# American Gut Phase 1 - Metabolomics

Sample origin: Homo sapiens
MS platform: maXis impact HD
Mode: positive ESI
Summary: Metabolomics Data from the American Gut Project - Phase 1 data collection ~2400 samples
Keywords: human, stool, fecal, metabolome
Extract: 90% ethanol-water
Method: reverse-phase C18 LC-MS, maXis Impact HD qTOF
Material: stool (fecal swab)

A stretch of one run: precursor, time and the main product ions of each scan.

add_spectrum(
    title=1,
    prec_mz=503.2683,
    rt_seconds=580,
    data=[(501.3376,100),(458.2795,78),(501.3772,71),(457.2896,60),(276.9993,55),(285.2995,48),(463.3671,48),(190.9013,47),(93.0700,41),(205.1928,38),(421.2215,38),(395.1949,34),(303.3118,33),(459.2819,33)]
)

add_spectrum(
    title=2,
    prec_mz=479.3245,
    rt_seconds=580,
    data=[(479.3243,100),(98.9848,74),(267.1721,14),(435.3582,7),(311.1355,7),(100.9892,6),(116.9966,6),(389.2885,5),(477.2341,5),(260.2891,4),(436.3637,4),(239.1466,4),(284.2972,3),(99.0835,3)]
)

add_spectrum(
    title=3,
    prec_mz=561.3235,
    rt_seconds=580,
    data=[(559.3768,100),(561.3246,96),(124.0845,32),(559.5156,18),(125.0877,10),(479.3141,9),(231.1416,8),(490.2091,8),(514.5030,7),(344.1269,7),(183.0591,7),(87.0450,6),(261.8421,6),(513.3368,6)]
)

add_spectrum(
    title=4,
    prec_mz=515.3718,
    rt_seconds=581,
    data=[(469.3279,100),(512.4987,68),(468.3779,61),(84.0446,59),(100.9882,52),(98.9814,50),(513.4946,50),(297.1624,48),(470.3088,41),(240.0256,39),(428.2760,39),(513.3423,39),(267.1671,37),(337.8362,37)]
)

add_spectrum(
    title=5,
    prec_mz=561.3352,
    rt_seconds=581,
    data=[(561.3298,100),(559.3821,80),(124.0841,31),(559.5159,24),(310.3115,23),(515.3209,16),(282.2823,15),(457.2753,14),(515.1959,10),(133.1019,9),(175.1178,9),(316.1462,7),(559.3227,7),(113.0932,7)]
)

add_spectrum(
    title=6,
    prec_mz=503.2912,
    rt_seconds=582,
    data=[(503.2877,100),(457.2666,25),(199.1425,16),(501.3045,14),(226.1195,11),(279.1384,10),(458.2798,10),(401.1662,9),(183.1427,7),(457.2321,7),(150.1357,7),(400.2305,7),(487.2662,7),(254.2475,6)]
)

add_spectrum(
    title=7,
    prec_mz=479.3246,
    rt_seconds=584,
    data=[(479.3200,100),(98.9842,63),(435.3554,13),(311.1371,10),(267.1681,9),(268.1732,6),(122.1064,5),(145.0862,5),(253.0582,5),(100.9829,4),(213.1581,4),(435.3022,4),(460.2740,4),(256.2777,4)]
)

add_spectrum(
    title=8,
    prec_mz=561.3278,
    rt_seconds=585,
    data=[(559.3785,100),(561.3254,86),(124.0854,31),(559.5189,21),(559.4936,16),(282.2766,15),(515.3176,13),(197.1627,11),(121.0709,10),(558.3946,9),(311.2963,9),(483.3558,8),(175.1478,8),(143.0296,8)]
)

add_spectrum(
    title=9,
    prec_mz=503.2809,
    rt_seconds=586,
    data=[(503.2809,100),(501.3439,27),(500.3685,14),(457.2827,12),(458.2832,11),(300.0793,7),(355.2394,7),(87.0552,6),(372.2227,6),(233.2195,6),(461.4832,6),(457.2302,5),(205.1278,5),(384.2406,5)]
)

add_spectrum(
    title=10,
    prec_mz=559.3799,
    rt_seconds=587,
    data=[(559.3815,100),(124.0852,17),(515.3163,10),(276.1619,8),(475.6718,7),(557.3666,7),(466.9643,6),(557.5382,5),(87.0453,5),(133.0896,5),(99.0819,4),(133.0798,4),(342.7585,4),(319.2078,4)]
)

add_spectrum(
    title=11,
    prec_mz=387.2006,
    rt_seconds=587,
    data=[(387.1994,100),(341.1923,25),(385.2933,19),(385.2531,19),(301.7694,12),(318.9918,8),(342.2032,7),(139.1091,7),(383.8902,5)]
)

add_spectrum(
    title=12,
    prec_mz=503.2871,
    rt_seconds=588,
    data=[(457.2737,100),(465.3072,40),(194.0536,39),(501.3747,39),(177.1670,33),(200.0566,32),(353.2277,29),(458.2546,28),(500.3595,28),(265.2583,26),(439.8510,25),(432.9985,22),(460.3491,22)]
)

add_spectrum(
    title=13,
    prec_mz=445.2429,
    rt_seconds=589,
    data=[(445.2403,100),(443.3383,32),(443.2794,11),(399.2350,9),(335.6771,5),(371.2583,4),(90.9786,4),(442.2732,4),(168.9889,3),(341.1867,3),(191.1008,2)]
)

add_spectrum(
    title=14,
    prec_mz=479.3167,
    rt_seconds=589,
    data=[(98.9845,100),(311.1384,25),(435.3670,22),(267.1590,12),(476.3349,9),(331.7971,9),(191.0979,8),(87.0431,8),(436.3483,8),(466.3753,8),(415.2323,6),(201.1016,6),(476.3035,6),(268.1699,5)]
)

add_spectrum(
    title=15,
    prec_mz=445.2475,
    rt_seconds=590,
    data=[(443.2946,100),(443.3369,96),(291.1967,51),(399.2429,44),(299.1289,36),(443.2303,31),(203.1815,24),(300.1689,22),(400.2386,21)]
)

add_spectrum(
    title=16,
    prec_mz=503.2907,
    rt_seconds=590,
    data=[(503.2837,100),(501.3342,15),(457.2799,13),(501.3017,12),(133.0944,8),(500.3674,7),(343.1718,7),(458.2835,6),(437.1891,5),(377.3414,5),(501.3756,5),(500.5161,4),(132.1508,4)]
)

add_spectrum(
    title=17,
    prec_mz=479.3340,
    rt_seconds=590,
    data=[(98.9845,100),(124.9390,27),(311.1421,13),(283.2686,11),(100.9924,11),(435.3463,11),(476.3106,10),(477.0691,10),(310.2819,10),(265.0919,10),(85.0974,8),(448.4455,8),(459.2811,8),(181.0480,8)]
)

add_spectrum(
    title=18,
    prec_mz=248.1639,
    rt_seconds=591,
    data=[(124.0857,100),(125.0884,11),(148.0881,7),(206.1456,6),(190.1341,4),(189.1139,3),(80.9476,3)]
)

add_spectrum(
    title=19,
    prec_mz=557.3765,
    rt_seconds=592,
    data=[(555.4250,100),(87.0452,88),(124.0892,83),(554.3804,54),(156.0535,51),(469.3143,42),(415.2305,39),(494.3105,37),(270.2787,36),(266.2892,35),(327.1996,35),(553.8499,35),(319.0877,32),(516.3204,32)]
)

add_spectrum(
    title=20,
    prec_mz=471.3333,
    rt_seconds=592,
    data=[(471.3343,100),(468.5439,20),(187.0636,8),(269.1383,7),(294.2027,7),(414.1634,7),(468.3630,7),(339.1444,7),(468.3201,6),(363.1713,6),(431.9670,6),(469.5582,6)]
)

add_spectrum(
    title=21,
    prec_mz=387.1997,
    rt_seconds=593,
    data=[(387.1993,100),(385.2595,21),(341.1902,9),(128.0482,9),(87.0471,8),(154.9960,7),(370.3251,6),(342.2047,4)]
)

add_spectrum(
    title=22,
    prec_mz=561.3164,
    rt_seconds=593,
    data=[(561.3246,100),(559.3800,98),(124.0846,11),(559.5086,10),(310.3069,9),(457.2830,7),(237.0391,7),(300.2038,6),(481.2531,6),(558.3130,6),(559.2076,6),(558.3682,6),(252.2731,6),(121.1038,5)]
)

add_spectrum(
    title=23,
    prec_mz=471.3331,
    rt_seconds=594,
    data=[(471.3274,100),(469.2937,10),(174.1236,9),(469.3884,8),(111.1189,7),(135.1162,7),(133.0847,6),(227.2034,6),(171.1380,5),(311.1697,5),(468.3558,5)]
)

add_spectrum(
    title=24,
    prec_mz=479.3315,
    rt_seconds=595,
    data=[(98.9839,100),(311.1387,42),(435.3589,26),(267.1647,25),(116.9940,15),(422.2307,15),(99.1119,14),(283.1610,13),(344.9551,13),(136.1167,12),(434.9624,12),(82.9435,10),(436.3634,10),(477.3167,10)]
)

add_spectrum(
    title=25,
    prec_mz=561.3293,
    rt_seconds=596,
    data=[(561.3275,100),(559.3804,92),(264.2712,26),(310.3064,14),(515.3260,13),(546.5236,12),(516.3132,8),(87.0422,8),(282.2845,7),(333.0150,7),(82.9482,6),(99.0816,5),(473.2843,5),(477.3442,5)]
)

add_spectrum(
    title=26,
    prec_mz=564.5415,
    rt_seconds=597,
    data=[(561.3251,100),(264.2648,49),(562.3300,47),(546.5238,38),(282.2810,27),(561.3975,21),(561.5003,20),(310.3082,16),(562.5360,10),(562.2576,9),(300.3147,9),(547.5570,8),(547.5167,8),(549.5448,8)]
)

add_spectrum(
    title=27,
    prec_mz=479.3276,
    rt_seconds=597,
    data=[(479.3225,100),(98.9832,31),(435.3569,8),(311.1348,7),(124.9378,6),(434.4458,3),(477.0011,3),(267.1682,3),(368.3911,3),(420.2271,3),(459.2742,3),(144.1666,2),(421.2316,2),(453.3710,2)]
)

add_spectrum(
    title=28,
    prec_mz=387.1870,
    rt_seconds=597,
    data=[(385.2552,100),(341.1920,49),(129.0370,24),(284.1664,21),(133.0862,17),(245.0781,15),(385.2964,15),(123.1225,15),(241.1071,13),(89.0649,12),(162.9052,12),(295.1849,12),(219.9311,11),(150.1313,11)]
)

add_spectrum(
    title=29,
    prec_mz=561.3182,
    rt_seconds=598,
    data=[(561.3209,100),(559.3788,81),(559.5085,17),(264.2729,16),(282.2793,11),(559.3218,11),(558.4590,10),(515.3281,10),(546.5361,8),(310.3088,8),(516.3237,7),(528.5148,6),(536.8598,6),(233.1695,5)]
)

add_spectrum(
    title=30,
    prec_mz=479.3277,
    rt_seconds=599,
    data=[(479.3221,100),(98.9845,14),(311.1388,10),(124.9353,8),(227.1996,4),(461.3039,3),(267.1757,3),(277.1389,3),(331.0121,3),(200.0998,3),(312.1529,3),(159.1199,3),(200.1964,3),(421.1835,2)]
)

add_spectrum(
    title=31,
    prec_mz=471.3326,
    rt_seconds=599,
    data=[(471.3268,100),(468.2556,7),(468.5289,7),(265.0627,7),(304.9751,7),(343.8887,5),(439.3544,5),(425.2923,5),(431.4083,5),(363.1685,5),(283.1754,4),(469.3332,4),(468.3527,4),(211.9996,3)]
)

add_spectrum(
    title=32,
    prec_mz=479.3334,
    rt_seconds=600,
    data=[(311.1351,100),(98.9831,90),(124.9371,78),(359.2434,25),(445.1804,24),(333.2405,22),(436.3833,22),(267.1641,21),(198.2181,20),(274.2066,20),(372.2366,19),(430.1252,19),(465.3697,19),(421.2444,18)]
)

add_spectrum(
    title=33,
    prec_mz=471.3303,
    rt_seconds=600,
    data=[(471.3266,100),(429.2872,6),(469.3380,6),(318.9931,5),(87.0452,5),(304.9900,4),(300.9667,4),(190.9023,4),(171.1384,4),(351.3387,4),(425.8842,4),(404.9708,3),(451.3719,3),(373.1888,3)]
)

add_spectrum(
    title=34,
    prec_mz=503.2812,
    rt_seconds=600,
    data=[(503.2820,100),(457.2748,12),(500.3780,6),(319.0070,6),(400.9994,6),(198.0194,5),(501.3318,5),(287.7828,5),(501.4365,5),(184.8849,4),(265.2668,3),(365.0231,3),(147.0072,3),(437.1748,3)]
)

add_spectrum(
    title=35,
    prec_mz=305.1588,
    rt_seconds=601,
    data=[(303.3084,100),(80.0505,71),(259.1411,71),(235.0911,67),(203.1433,64),(131.0860,62),(303.0774,60),(80.9473,52)]
)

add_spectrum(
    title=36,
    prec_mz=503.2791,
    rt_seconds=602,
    data=[(503.2792,100),(457.2759,13),(434.9400,6),(501.3123,6),(399.2430,5),(501.3917,5),(500.3484,5),(399.8562,5),(434.9870,4),(501.3581,4),(338.8920,4),(457.2235,3),(107.9670,3),(484.3781,3)]
)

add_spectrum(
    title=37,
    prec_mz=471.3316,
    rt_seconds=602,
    data=[(471.3287,100),(163.0760,11),(283.1718,9),(469.3111,8),(386.9967,6),(435.3017,6),(243.1178,5)]
)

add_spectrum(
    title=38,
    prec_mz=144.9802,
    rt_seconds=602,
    data=[(131.9629,100),(121.9645,94),(144.9832,40),(117.9767,9)]
)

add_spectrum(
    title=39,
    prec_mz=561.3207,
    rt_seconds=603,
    data=[(561.3275,100),(559.3823,87),(559.5178,36),(559.3307,20),(546.5109,15),(515.3148,14),(226.9466,8),(264.2632,7),(310.3122,7),(541.2691,6),(282.2829,6),(558.3692,6),(327.7716,5),(89.0621,4)]
)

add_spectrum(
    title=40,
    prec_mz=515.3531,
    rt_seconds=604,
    data=[(515.3589,100),(513.3913,11),(512.5069,9),(377.1702,7),(513.5013,6),(409.0101,6),(469.3055,5),(512.4094,5),(345.0070,4),(480.3423,4),(513.3513,4),(470.3167,3)]
)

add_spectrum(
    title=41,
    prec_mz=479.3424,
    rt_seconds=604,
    data=[(311.1374,100),(98.9845,87),(124.9354,56),(116.9976,43),(437.9805,41),(477.3849,30),(396.9241,28),(142.9477,25),(433.1910,24),(147.1207,21),(232.1050,20),(396.9819,20),(177.1238,15),(353.2726,15)]
)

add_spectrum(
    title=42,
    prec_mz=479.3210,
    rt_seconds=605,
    data=[(479.3220,100),(435.3576,7),(311.1367,7),(124.9352,7),(98.9849,6),(436.3607,5),(87.0425,3),(217.1048,3),(267.1683,3),(267.0862,3),(465.3308,3),(431.3476,2),(419.2378,2),(477.0544,2)]
)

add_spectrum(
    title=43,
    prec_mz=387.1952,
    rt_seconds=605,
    data=[(387.1982,100),(385.2638,19),(341.1912,10),(385.1933,7),(385.3237,7),(188.9126,4),(385.1445,4)]
)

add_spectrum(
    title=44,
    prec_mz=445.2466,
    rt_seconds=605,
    data=[(445.2420,100),(443.2964,18),(443.3371,7),(442.3241,6),(399.2315,5),(109.1000,4),(299.1523,4),(190.9002,3),(430.0927,3),(443.2349,3),(442.3737,3),(140.9028,3),(226.1151,3),(137.0948,3)]
)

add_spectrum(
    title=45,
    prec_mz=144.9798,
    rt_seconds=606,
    data=[(121.9662,100),(131.9628,37),(144.9821,29),(122.9658,8),(116.9750,4),(132.9575,3),(85.0403,3)]
)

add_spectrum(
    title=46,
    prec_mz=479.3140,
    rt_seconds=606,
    data=[(98.9845,100),(311.1348,41),(435.3624,32),(476.2810,19),(356.2346,18),(227.2018,16),(333.1645,15),(296.1245,14),(309.0205,14),(124.9383,13),(175.0297,13),(463.2613,13),(133.0858,13),(340.9628,13)]
)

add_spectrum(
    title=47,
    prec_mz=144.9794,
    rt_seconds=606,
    data=[(121.9652,100),(131.9634,42),(144.9802,21),(132.9728,3),(81.9715,3),(123.9648,3)]
)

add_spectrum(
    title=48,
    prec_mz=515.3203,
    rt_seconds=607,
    data=[(513.5021,100),(315.0808,34),(513.4288,33),(512.5092,32),(480.3405,30),(90.9761,29),(439.8492,24),(513.3062,23),(457.3335,22),(511.2749,18),(307.9692,17),(512.4720,17)]
)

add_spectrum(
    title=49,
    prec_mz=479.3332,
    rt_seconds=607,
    data=[(98.9856,100),(477.2791,42),(461.3723,34),(461.2780,32),(411.2098,30),(435.2394,29),(267.1718,27),(82.9425,25),(173.1200,25),(133.0836,24),(413.3047,23),(423.8266,19),(302.1369,18),(477.8156,18)]
)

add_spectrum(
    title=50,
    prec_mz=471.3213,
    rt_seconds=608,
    data=[(401.9888,100),(423.3192,100),(469.1999,100),(273.2397,93),(80.9464,89),(402.9887,89),(345.2254,85),(427.2963,70),(468.3427,70)]
)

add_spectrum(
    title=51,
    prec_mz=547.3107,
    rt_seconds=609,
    data=[(479.3215,100),(480.3246,36),(545.3747,17),(264.2676,12),(291.2416,12),(244.1078,10),(545.2634,10),(545.2202,9),(545.2958,8),(207.2239,8),(307.1109,8),(340.3296,8),(528.4891,8),(466.9243,7)]
)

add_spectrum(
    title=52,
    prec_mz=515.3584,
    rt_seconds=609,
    data=[(515.3555,100),(283.2587,11),(513.3826,10),(512.4971,9),(135.0094,9),(284.8238,8),(281.2506,6),(158.9551,5),(285.2669,5),(175.0925,5),(512.9774,4),(513.5199,4),(513.3489,4),(513.4579,4)]
)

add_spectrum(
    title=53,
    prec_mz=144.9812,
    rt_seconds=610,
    data=[(121.9653,100),(131.9611,39),(144.9813,16),(122.2343,4),(122.3609,3)]
)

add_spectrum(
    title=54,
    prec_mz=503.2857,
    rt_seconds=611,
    data=[(503.2834,100),(168.0748,13),(457.2694,12),(501.3312,11),(365.1880,10),(481.0137,8),(370.3296,7),(436.9826,6),(501.2340,6),(399.2279,5),(422.9810,5),(501.3762,5),(424.5012,5),(480.9688,4)]
)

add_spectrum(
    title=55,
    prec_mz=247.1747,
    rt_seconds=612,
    data=[(124.0866,100),(206.1361,17),(125.0899,15),(165.1114,5),(189.1148,5),(166.1191,5),(189.0998,4),(217.1108,3),(148.0836,3)]
)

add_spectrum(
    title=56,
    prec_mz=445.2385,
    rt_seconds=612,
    data=[(445.2394,100),(443.3368,16),(443.2902,15),(399.2367,9),(387.2224,6),(149.0469,4),(344.7990,3),(443.2059,3),(398.9561,3),(341.1884,3),(286.1325,3),(400.2336,3)]
)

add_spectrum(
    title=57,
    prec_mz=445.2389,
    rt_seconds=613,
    data=[(445.2443,100),(443.2975,16),(443.3308,15),(443.2549,9),(106.9535,7),(204.9896,6),(174.0582,6),(402.9929,5),(132.9635,5),(286.1392,5),(399.2166,4),(425.3159,4),(442.3676,3),(443.2208,3)]
)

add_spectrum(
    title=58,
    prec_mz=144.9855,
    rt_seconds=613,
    data=[(121.9672,100),(131.9613,43),(103.9550,4),(132.9619,3),(117.9789,2)]
)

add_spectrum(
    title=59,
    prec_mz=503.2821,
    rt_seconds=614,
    data=[(503.2823,100),(501.3750,25),(457.2711,12),(460.4477,6),(459.2576,5),(399.2293,4),(90.9760,4),(461.0302,4),(168.0793,4),(501.2974,4),(413.2890,3),(500.3529,3)]
)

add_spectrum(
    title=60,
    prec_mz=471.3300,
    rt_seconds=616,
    data=[(471.3295,100),(283.0053,6),(450.8016,5),(98.9871,4),(469.2474,3),(411.0991,3),(423.3036,3),(468.3021,3),(237.0788,2),(468.2607,2)]
)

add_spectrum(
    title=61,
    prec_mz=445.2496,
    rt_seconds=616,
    data=[(443.3020,100),(399.2328,67),(400.2377,39),(133.0829,24),(443.0125,21),(195.0971,16),(298.9605,15),(341.1863,12),(387.2053,11)]
)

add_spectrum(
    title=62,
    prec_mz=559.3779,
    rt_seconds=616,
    data=[(559.3825,100),(87.0433,14),(515.3170,10),(516.3179,6),(253.3017,6),(395.1320,6),(88.0442,5),(556.4396,5),(556.3568,5),(557.4066,5),(369.2165,5),(203.1317,5),(399.2285,4),(513.3462,4)]
)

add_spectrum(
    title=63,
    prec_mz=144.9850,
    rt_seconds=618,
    data=[(121.9661,100),(131.9615,53),(144.9823,50),(123.9658,5),(117.9790,4),(122.9730,4)]
)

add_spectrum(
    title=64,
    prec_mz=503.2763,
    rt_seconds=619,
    data=[(503.2825,100),(501.3403,29),(501.3752,17),(457.2797,10),(486.3579,8),(445.3117,6),(500.3707,6),(191.1813,6),(199.0888,5),(275.1124,5),(500.4124,4),(343.1729,4),(500.9506,4),(139.0637,4)]
)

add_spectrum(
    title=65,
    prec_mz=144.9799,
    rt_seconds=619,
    data=[(121.9661,100),(131.9615,34),(144.9832,33),(123.9068,3)]
)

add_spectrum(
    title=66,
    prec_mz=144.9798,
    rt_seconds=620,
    data=[(121.9657,100),(144.9805,35),(131.9608,33),(133.8552,3)]
)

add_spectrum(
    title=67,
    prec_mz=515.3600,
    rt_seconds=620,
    data=[(515.3574,100),(513.4914,11),(512.3887,11),(513.3553,8),(468.3680,7),(512.4432,7),(239.1469,7),(512.7643,7),(379.3319,6),(495.3925,6),(90.9745,5),(512.4958,5),(472.3327,5),(233.1712,4)]
)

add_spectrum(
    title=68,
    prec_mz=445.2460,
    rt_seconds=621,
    data=[(445.2440,100),(443.3331,37),(443.2919,22),(399.2322,12),(133.0893,8),(132.0723,7),(219.9875,7),(417.1914,7),(422.9966,7),(183.0647,7),(308.9492,6),(400.2411,6),(405.0297,6),(291.2087,5)]
)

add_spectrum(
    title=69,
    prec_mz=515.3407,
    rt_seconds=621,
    data=[(512.5159,100),(255.1193,46),(513.3260,28),(469.3462,24),(512.3602,24),(162.9957,23),(494.9745,23),(510.5075,22)]
)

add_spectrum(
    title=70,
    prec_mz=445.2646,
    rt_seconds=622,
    data=[(399.2379,100),(443.3062,71),(353.6686,41),(179.1426,30),(345.6668,30),(209.9899,26),(242.9324,26),(101.0938,23),(411.2638,22),(401.2414,21),(441.4050,18),(404.9687,15)]
)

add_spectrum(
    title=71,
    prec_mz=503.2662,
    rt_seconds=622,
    data=[(457.2744,100),(458.2853,49),(437.1894,46),(501.3788,43),(325.9060,35),(411.2626,35),(449.1943,32),(162.1286,30),(88.0484,29),(438.1909,28),(435.5130,27),(501.3058,23),(424.0087,20)]
)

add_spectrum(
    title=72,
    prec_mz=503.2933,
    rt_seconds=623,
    data=[(457.2714,100),(501.3557,40),(501.3101,36),(87.0464,34),(501.4048,30),(357.1881,28),(405.4838,28),(411.2761,28),(244.9646,24),(123.0750,21),(353.1596,19),(374.9829,18),(389.8493,18),(458.2657,18)]
)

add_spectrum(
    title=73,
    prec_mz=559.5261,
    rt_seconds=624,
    data=[(559.5179,100),(515.3209,20),(473.2672,14),(398.2274,11),(556.5305,10),(557.3812,10),(557.4192,10),(285.1389,9),(490.1876,9),(556.3870,9),(311.1325,8),(465.2429,8),(556.9123,7),(497.1130,7)]
)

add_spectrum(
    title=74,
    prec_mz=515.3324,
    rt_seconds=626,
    data=[(512.5002,100),(212.2404,68),(256.2595,64),(415.1552,60),(311.1762,54),(432.9826,54),(479.3262,54),(489.7993,54),(327.2067,50),(321.2415,46),(252.8715,44),(512.3674,42),(512.3245,40),(458.3332,38)]
)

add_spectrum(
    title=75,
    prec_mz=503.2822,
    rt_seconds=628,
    data=[(503.2785,100),(457.2793,10),(400.2371,10),(501.3383,9),(501.3093,8),(437.1897,7),(309.0078,6),(399.2092,5),(236.1203,5),(499.2077,5),(270.3144,5),(421.2175,5),(435.2404,5),(500.3651,5)]
)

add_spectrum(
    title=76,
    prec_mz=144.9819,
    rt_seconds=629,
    data=[(121.9663,100),(144.9822,36),(131.9612,22),(103.9504,2)]
)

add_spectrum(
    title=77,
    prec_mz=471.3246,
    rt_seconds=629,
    data=[(471.3308,100),(423.3200,7),(460.7578,6),(210.1213,5),(461.3050,5),(468.3110,5),(416.1672,4),(268.2980,4),(209.0860,3),(273.2375,3),(435.2740,3),(467.8577,3),(469.3463,3),(468.5313,3)]
)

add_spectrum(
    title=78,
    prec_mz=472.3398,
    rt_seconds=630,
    data=[(472.3328,100),(336.9938,24),(404.9754,21),(430.9861,21),(89.0563,18),(171.1392,15),(402.0079,15),(98.9815,14),(464.1278,14),(458.2195,12),(303.1108,12),(407.0228,11),(90.9755,11),(170.0314,10)]
)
